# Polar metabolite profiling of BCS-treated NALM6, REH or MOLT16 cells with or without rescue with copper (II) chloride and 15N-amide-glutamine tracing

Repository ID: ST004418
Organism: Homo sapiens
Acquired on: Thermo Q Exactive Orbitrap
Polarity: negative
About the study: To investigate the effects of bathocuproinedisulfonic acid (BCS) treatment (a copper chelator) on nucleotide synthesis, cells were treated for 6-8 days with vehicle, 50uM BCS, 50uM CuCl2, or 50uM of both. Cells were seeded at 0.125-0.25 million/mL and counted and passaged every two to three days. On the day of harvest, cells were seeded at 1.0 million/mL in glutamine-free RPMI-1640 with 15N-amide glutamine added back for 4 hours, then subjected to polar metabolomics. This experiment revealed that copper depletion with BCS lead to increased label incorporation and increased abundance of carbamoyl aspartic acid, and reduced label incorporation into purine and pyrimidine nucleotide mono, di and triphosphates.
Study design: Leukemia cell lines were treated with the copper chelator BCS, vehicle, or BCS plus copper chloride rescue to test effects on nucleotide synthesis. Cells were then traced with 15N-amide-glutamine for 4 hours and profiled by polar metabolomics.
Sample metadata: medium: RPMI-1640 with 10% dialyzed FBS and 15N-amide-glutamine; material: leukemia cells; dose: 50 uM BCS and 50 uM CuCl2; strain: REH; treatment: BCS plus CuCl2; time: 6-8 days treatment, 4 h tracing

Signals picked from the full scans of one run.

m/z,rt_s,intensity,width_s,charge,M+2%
383.048,620,2.9e7,17,1,3
391.033,620,2.1e7,20,1,4
101.025,620,1.1e7,12,-,-
83.014,620,5.2e6,10,1,-
111.010,621,2.4e7,22,1,1
173.010,623,7.1e6,23,1,-
257.982,624,9.5e6,3,1,12
145.016,624,8.9e6,7,-,-
306.986,624,7.0e6,3,1,8
94.981,624,6.8e6,6,-,-
396.961,624,5.3e6,3,-,-
135.032,624,3.8e6,13,-,-
426.955,627,2.8e6,27,1,10
417.053,627,2.8e6,12,1,-
399.042,630,3.2e6,13,-,-
425.039,630,2.0e7,13,1,-
407.028,630,1.8e7,12,1,-
424.043,630,5.2e6,13,-,-
406.032,630,4.2e6,12,-,-
207.016,631,5.3e7,15,1,2
163.026,631,4.8e7,16,1,1
75.009,631,2.7e7,12,1,1
105.020,631,1.5e7,24,-,-
423.024,633,1.7e7,12,1,-
415.037,633,9.3e6,11,1,3
422.027,633,4.4e6,12,-,-
245.972,634,3.0e6,15,-,-
87.009,634,1.5e7,9,-,-
75.009,636,2.3e7,7,-,-
377.018,646,3.3e6,13,1,3
94.981,648,7.2e6,35,-,-
179.057,648,4.8e6,13,1,-
177.005,648,3.4e6,15,1,-
395.027,649,3.4e6,13,1,-
133.016,649,3.0e7,13,1,1
363.002,649,3.2e6,9,1,4
115.005,649,3.1e6,13,1,-
393.013,658,6.3e6,9,1,4
94.981,665,6.7e6,9,-,-
456.994,665,3.7e6,16,1,-
264.473,665,3.0e6,16,2,-
423.023,667,1.6e8,22,1,4
422.028,667,4.1e7,22,-,-
263.476,667,3.7e6,16,-,-
135.032,667,3.5e8,19,1,1
207.016,667,8.2e7,19,1,2
505.989,667,1.1e7,13,1,68
566.046,667,4.6e6,13,-,-
527.959,667,4.3e6,16,-,-
529.953,668,3.4e6,16,1,14
415.038,668,5.2e6,21,-,-
75.009,668,4.8e6,28,-,-
437.019,674,3.2e6,35,1,-
394.966,674,6.7e7,3,1,9
257.982,674,1.0e7,3,1,16
306.986,674,9.5e6,3,1,7
129.021,674,3.8e6,75,1,-
94.981,683,6.9e6,90,-,-
422.039,693,4.2e6,19,-,-
119.000,695,1.3e7,15,1,-
335.007,695,6.8e6,12,1,3
425.039,705,1.3e7,10,1,-
424.043,705,3.1e6,10,-,-
165.042,708,7.7e7,15,1,1
209.031,708,4.0e7,15,1,2
88.988,708,1.3e7,4,-,-
427.054,708,1.3e7,9,1,4
426.058,708,3.3e6,9,-,-
88.988,713,7.7e7,15,-,-
307.012,714,1.3e7,10,1,2
306.016,714,3.3e6,10,-,-
148.956,716,3.1e6,13,-,-
220.940,717,8.4e6,13,1,2
298.917,717,4.6e6,10,-,-
88.988,726,4.0e7,8,-,-
205.000,728,1.1e7,15,1,2
483.959,732,4.4e6,16,1,4
338.990,741,4.2e6,18,1,3
191.021,743,2.1e7,21,1,1
207.016,746,4.8e6,17,-,-
154.016,756,3.6e6,56,-,-
152.991,764,7.6e6,18,-,-
106.997,764,5.9e6,18,1,-
155.002,764,5.4e6,18,-,-
122.993,764,3.5e6,18,1,24
197.988,765,3.0e8,18,1,5
155.994,765,3.6e6,18,1,-
110.993,765,2.8e6,14,1,-
153.998,767,8.3e7,18,-,-
124.000,767,1.3e7,18,1,5
94.981,771,6.3e6,29,-,-
213.983,776,3.4e6,29,-,-
116.985,784,2.8e7,27,1,1
394.966,790,8.2e7,3,1,8
257.982,790,1.3e7,3,1,14
306.986,790,1.1e7,3,1,9
361.042,796,5.0e6,18,1,3
189.005,803,9.3e6,14,1,2
347.027,811,4.3e6,17,-,-
198.006,812,6.5e6,53,1,-
127.005,825,4.4e6,18,1,1
94.981,826,5.9e6,6,-,-
320.063,838,1.8e7,12,1,2
302.053,838,8.8e6,12,1,2
94.981,838,5.8e6,12,-,-
289.021,846,6.0e6,15,1,2
94.981,860,5.6e6,15,-,-
173.106,878,3.6e6,23,1,-
94.981,884,5.6e6,20,-,-
94.981,918,5.4e6,25,-,-
94.981,941,5.3e6,9,-,-
94.981,946,5.3e6,6,-,-
410.961,950,1.5e7,20,1,8
94.981,956,5.4e6,8,-,-
94.981,962,5.2e6,5,-,-
94.981,972,5.1e6,12,-,-
94.981,993,5.2e6,11,-,-
94.981,1009,5.0e6,12,-,-
94.981,1018,5.0e6,11,-,-
94.981,1034,4.9e6,6,-,-
94.981,1047,5.1e6,19,-,-
94.981,1069,4.8e6,15,-,-
94.981,1085,4.8e6,6,-,-
94.981,1091,4.9e6,9,-,-
94.981,1109,4.6e6,14,-,-
94.981,1132,5.2e6,24,-,-
930.691,1142,6.8e6,22,1,6
80.012,1142,2.9e6,42,-,-
314.901,1143,4.3e6,22,-,-
162.962,1144,1.3e8,33,-,-
400.868,1144,9.5e7,25,-,-
334.897,1144,9.0e7,26,1,-
294.904,1144,8.3e7,26,1,-
268.925,1144,3.6e7,26,1,2
347.886,1144,3.1e7,22,1,-
367.883,1144,2.7e7,22,1,-
506.833,1144,2.1e7,23,1,-
824.727,1144,1.3e7,22,1,-
665.780,1144,6.1e6,20,1,-
559.815,1144,5.8e6,19,-,-
145.985,1144,4.0e6,22,-,-
312.915,1144,3.2e6,26,-,-
791.740,1144,3.2e6,19,1,-
348.388,1144,3.0e6,19,2,-
546.826,1145,1.1e7,23,1,-
685.776,1145,5.3e6,20,-,-
228.933,1145,1.3e8,30,1,1
188.941,1145,5.6e7,32,1,-
122.969,1145,5.2e7,36,-,-
440.861,1145,3.7e7,25,1,3
100.986,1145,1.7e7,23,1,1
718.762,1145,8.7e6,22,1,-
632.794,1145,5.1e6,20,1,-
738.758,1145,4.4e6,20,-,-
202.954,1145,3.5e6,28,-,-
204.972,1145,3.3e6,29,-,-
771.744,1145,3.2e6,22,1,-
269.959,1145,3.1e6,26,1,-
612.798,1146,2.0e7,22,1,-
579.812,1146,4.3e6,19,-,-
401.871,1147,4.8e6,23,1,-
144.977,1147,2.9e6,14,-,-
166.959,1148,1.9e7,36,-,-
94.981,1148,5.1e6,9,-,-
140.980,1151,2.8e6,39,-,-
94.981,1164,5.2e6,25,-,-
94.981,1183,4.6e6,9,-,-
138.943,1190,2.9e6,17,1,1
